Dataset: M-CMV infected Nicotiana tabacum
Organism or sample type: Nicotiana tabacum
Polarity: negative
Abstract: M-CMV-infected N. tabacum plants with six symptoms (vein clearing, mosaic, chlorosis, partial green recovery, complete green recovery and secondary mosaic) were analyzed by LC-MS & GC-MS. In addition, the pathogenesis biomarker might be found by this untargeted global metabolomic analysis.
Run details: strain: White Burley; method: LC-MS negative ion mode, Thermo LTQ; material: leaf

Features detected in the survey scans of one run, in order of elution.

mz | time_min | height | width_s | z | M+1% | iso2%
407.2 | 4.04 | 1.3e3 | 3 | - | - | -
474.5 | 4.04 | 1.2e3 | 5 | - | - | -
498.8 | 4.04 | 9.0e2 | 2 | - | - | -
484.3 | 4.04 | 8.3e2 | 3 | - | - | -
455.1 | 4.04 | 7.4e2 | 21 | - | - | -
355.2 | 4.04 | 7.4e2 | 5 | - | - | -
658.6 | 4.04 | 7.3e2 | 2 | - | - | -
416.8 | 4.04 | 7.3e2 | 10 | - | - | -
292.3 | 4.04 | 6.8e2 | 3 | - | - | -
430.4 | 4.05 | 1.0e3 | 2 | - | - | -
722.9 | 4.05 | 7.9e2 | 9 | - | - | -
258.9 | 4.05 | 7.7e2 | 7 | - | - | -
662.5 | 4.05 | 7.3e2 | 7 | - | - | -
674.5 | 4.05 | 7.0e2 | 4 | - | - | -
395.2 | 4.05 | 2.9e3 | 2 | - | - | -
472.4 | 4.05 | 2.6e3 | 5 | 1 | 41 | -
517.3 | 4.05 | 2.2e3 | 3 | - | - | -
967.4 | 4.05 | 1.8e3 | 3 | 1 | 39 | -
111.0 | 4.05 | 1.5e3 | 6 | - | - | -
406.3 | 4.05 | 1.1e3 | 3 | - | - | -
334.7 | 4.05 | 1.1e3 | 5 | - | - | -
491.5 | 4.05 | 1.1e3 | 6 | 1 | 51 | -
236.2 | 4.05 | 7.9e2 | 4 | - | - | -
509.1 | 4.05 | 7.8e2 | 3 | - | - | -
408.4 | 4.05 | 7.6e2 | 6 | - | - | -
315.0 | 4.06 | 1.3e3 | 3 | - | - | -
272.7 | 4.06 | 1.2e3 | 3 | - | - | -
463.2 | 4.06 | 1.2e3 | 2 | - | - | -
577.5 | 4.06 | 1.1e3 | 8 | - | - | -
339.2 | 4.06 | 9.3e2 | 6 | - | - | -
348.5 | 4.06 | 7.3e2 | 4 | - | - | -
654.4 | 4.06 | 6.9e2 | 4 | - | - | -
285.3 | 4.07 | 2.2e3 | 3 | - | - | -
564.4 | 4.07 | 1.8e3 | 3 | - | - | -
211.1 | 4.07 | 1.5e3 | 4 | - | - | -
453.4 | 4.07 | 1.3e3 | 2 | - | - | -
476.5 | 4.07 | 9.7e2 | 10 | - | - | -
306.2 | 4.07 | 8.4e2 | 6 | - | - | -
354.5 | 4.07 | 6.9e2 | 5 | - | - | -
265.1 | 4.08 | 2.4e3 | 2 | - | - | -
264.3 | 4.08 | 1.6e3 | 10 | - | - | -
326.3 | 4.08 | 1.5e3 | 8 | - | - | -
470.4 | 4.08 | 1.4e3 | 5 | 1 | 45 | -
267.2 | 4.08 | 8.7e2 | 5 | - | - | -
364.5 | 4.08 | 8.5e2 | 5 | - | - | -
739.2 | 4.08 | 8.0e2 | 4 | - | - | -
831.9 | 4.08 | 7.7e2 | 8 | - | - | -
330.7 | 4.08 | 7.3e2 | 4 | - | - | -
366.6 | 4.08 | 6.8e2 | 6 | - | - | -
303.3 | 4.09 | 1.2e3 | 3 | - | - | -
421.3 | 4.09 | 9.2e2 | 3 | - | - | -
873.2 | 4.10 | 4.0e3 | 3 | - | - | -
323.2 | 4.10 | 1.8e3 | 7 | - | - | -
357.0 | 4.10 | 1.4e3 | 8 | - | - | -
236.6 | 4.10 | 1.4e3 | 3 | - | - | -
250.9 | 4.10 | 2.6e3 | 13 | - | - | -
715.0 | 4.10 | 1.4e3 | 4 | - | - | -
231.0 | 4.10 | 9.9e2 | 6 | - | - | -
293.0 | 4.10 | 9.4e2 | 10 | - | - | -
759.4 | 4.10 | 8.7e2 | 4 | - | - | -
461.3 | 4.11 | 1.0e3 | 6 | - | - | -
448.6 | 4.11 | 8.3e2 | 3 | - | - | -
502.3 | 4.11 | 7.7e2 | 5 | - | - | -
367.1 | 4.11 | 7.7e2 | 7 | - | - | -
567.2 | 4.11 | 7.7e2 | 2 | - | - | -
745.2 | 4.11 | 7.5e2 | 7 | - | - | -
359.2 | 4.11 | 7.4e2 | 20 | - | - | -
400.7 | 4.11 | 7.4e2 | 3 | - | - | -
353.0 | 4.11 | 6.9e2 | 6 | - | - | -
228.9 | 4.12 | 3.7e3 | 20 | - | - | -
334.5 | 4.12 | 1.2e3 | 4 | - | - | -
258.6 | 4.12 | 1.0e3 | 11 | - | - | -
396.8 | 4.12 | 1.0e3 | 4 | - | - | -
382.5 | 4.12 | 9.4e2 | 3 | - | - | -
312.4 | 4.12 | 8.2e2 | 5 | - | - | -
578.9 | 4.12 | 7.1e2 | 3 | - | - | -
608.3 | 4.12 | 6.9e2 | 6 | - | - | -
294.1 | 4.13 | 1.4e3 | 3 | - | - | -
266.9 | 4.13 | 1.3e3 | 3 | - | - | -
280.3 | 4.13 | 7.9e2 | 6 | - | - | -
561.3 | 4.13 | 7.5e2 | 22 | - | - | -
254.5 | 4.14 | 2.5e3 | 29 | - | - | -
263.1 | 4.14 | 1.9e3 | 2 | - | - | -
965.8 | 4.14 | 1.1e3 | 2 | - | - | -
313.2 | 4.14 | 8.8e2 | 2 | - | - | -
588.0 | 4.14 | 8.5e2 | 2 | - | - | -
739.6 | 4.14 | 8.2e2 | 3 | - | - | -
586.4 | 4.14 | 7.9e2 | 2 | - | - | -
634.7 | 4.14 | 6.8e2 | 3 | - | - | -
860.5 | 4.14 | 1.6e3 | 4 | - | - | -
635.4 | 4.14 | 1.4e3 | 2 | 1 | 48 | -
311.3 | 4.14 | 1.2e3 | 5 | - | - | -
712.4 | 4.14 | 1.1e3 | 6 | - | - | -
531.1 | 4.14 | 7.0e2 | 4 | - | - | -
325.2 | 4.15 | 4.8e3 | 5 | - | - | -
569.2 | 4.15 | 1.0e3 | 4 | - | - | -
402.4 | 4.16 | 5.0e3 | 2 | - | - | -
849.3 | 4.16 | 2.2e3 | 3 | 1 | 84 | -
843.4 | 4.16 | 1.6e3 | 2 | - | - | -
865.5 | 4.16 | 7.3e2 | 1 | - | - | -
